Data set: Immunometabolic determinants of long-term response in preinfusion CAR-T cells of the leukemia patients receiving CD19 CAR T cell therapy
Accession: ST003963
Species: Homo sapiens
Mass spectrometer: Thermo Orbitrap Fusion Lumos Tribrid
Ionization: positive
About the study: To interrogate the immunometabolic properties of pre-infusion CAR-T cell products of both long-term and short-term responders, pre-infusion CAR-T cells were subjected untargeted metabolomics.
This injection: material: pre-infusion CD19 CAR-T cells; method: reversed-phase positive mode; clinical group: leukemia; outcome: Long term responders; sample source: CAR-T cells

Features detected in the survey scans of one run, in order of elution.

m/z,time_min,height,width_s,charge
1178.774,0.91,1.2e7,3,1
812.832,0.91,1.2e7,4,1
1144.780,0.91,1.1e7,3,-
880.820,0.91,1.1e7,3,1
1246.762,0.91,1.0e7,3,-
846.826,0.91,1.0e7,4,-
948.807,0.91,9.2e6,3,1
1212.767,0.91,8.1e6,3,-
914.813,0.91,8.0e6,3,-
771.353,0.91,7.9e6,3,2
922.800,0.91,7.6e6,4,-
1314.749,0.91,7.3e6,3,1
839.340,0.91,7.2e6,3,-
982.800,0.91,7.2e6,3,1
737.359,0.91,7.1e6,4,2
1016.794,0.91,7.0e6,3,-
941.321,0.91,6.8e6,3,-
873.334,0.91,6.7e6,3,-
1280.754,0.91,6.7e6,3,1
805.347,0.91,6.7e6,3,-
608.872,0.91,6.6e6,4,1
703.366,0.91,6.5e6,3,-
1009.308,0.91,6.4e6,3,-
907.327,0.91,6.1e6,4,2
1043.302,0.91,5.6e6,3,2
669.372,0.91,5.6e6,3,2
975.315,0.91,5.5e6,4,2
1084.781,0.91,5.2e6,3,1
1050.787,0.91,5.2e6,3,-
635.378,0.91,5.2e6,3,-
1145.283,0.91,5.0e6,3,-
1077.296,0.91,4.9e6,3,2
1382.736,0.91,4.9e6,3,1
1152.768,0.91,4.7e6,3,1
1111.289,0.91,4.6e6,4,2
1118.774,0.91,4.2e6,3,1
1186.761,0.91,4.2e6,2,-
1348.741,0.91,4.1e6,3,1
1020.138,0.91,4.0e6,2,-
601.385,0.91,3.9e6,4,-
1058.775,0.91,3.8e6,3,-
1213.270,0.91,3.7e6,3,-
745.347,0.91,3.6e6,3,2
1093.449,0.91,3.6e6,2,-
1254.749,0.91,3.4e6,3,-
1450.724,0.91,3.4e6,2,1
847.327,0.91,3.3e6,3,-
1179.276,0.91,3.3e6,3,2
574.876,0.91,2.9e6,3,-
813.334,0.91,2.9e6,3,2
779.340,0.91,2.9e6,3,2
1133.450,0.91,2.7e6,3,-
881.321,0.91,2.7e6,3,2
1138.774,0.91,2.7e6,2,-
915.315,0.91,2.7e6,3,-
1116.112,0.91,2.6e6,2,-
1274.750,0.91,2.6e6,2,-
1017.296,0.91,2.6e6,3,-
1247.264,0.91,2.6e6,4,-
820.819,0.91,2.6e6,3,-
949.308,0.91,2.5e6,3,2
1184.099,0.91,2.3e6,2,-
1051.289,0.91,2.3e6,2,-
1088.459,0.91,2.3e6,2,-
1281.257,0.91,2.3e6,3,-
1315.251,0.91,2.2e6,3,2
1161.437,0.91,2.2e6,2,-
1139.108,0.91,2.1e6,2,-
221.151,0.91,1.9e6,7,-
888.806,0.91,1.9e6,3,-
1093.782,0.91,1.9e6,3,-
1201.437,0.91,1.9e6,2,-
174.938,0.91,1.9e6,5,-
1201.771,0.91,1.9e6,3,-
1065.797,0.91,1.8e6,3,-
1119.276,0.91,1.8e6,2,2
1252.087,0.91,1.8e6,2,-
1133.784,0.91,1.8e6,3,-
532.895,0.91,1.8e6,4,-
226.952,0.92,2.4e8,5,1
430.914,0.92,1.2e8,4,1
634.876,0.92,8.7e7,4,1
566.889,0.92,8.0e7,4,1
498.902,0.92,7.7e7,4,1
362.927,0.92,6.9e7,5,1
158.964,0.92,3.9e7,5,-
446.888,0.92,1.5e7,4,1
744.845,0.92,1.3e7,4,1
718.838,0.92,1.2e7,4,1
642.863,0.92,1.1e7,4,-
786.825,0.92,1.0e7,4,1
378.900,0.92,9.7e6,4,-
854.813,0.92,9.5e6,4,1
650.851,0.92,9.4e6,4,1
582.863,0.92,9.0e6,4,-
514.875,0.92,8.1e6,4,-
990.787,0.92,6.4e6,4,-
711.353,0.92,3.9e6,3,2
1288.742,0.92,3.6e6,3,-
752.831,0.92,3.2e6,3,-
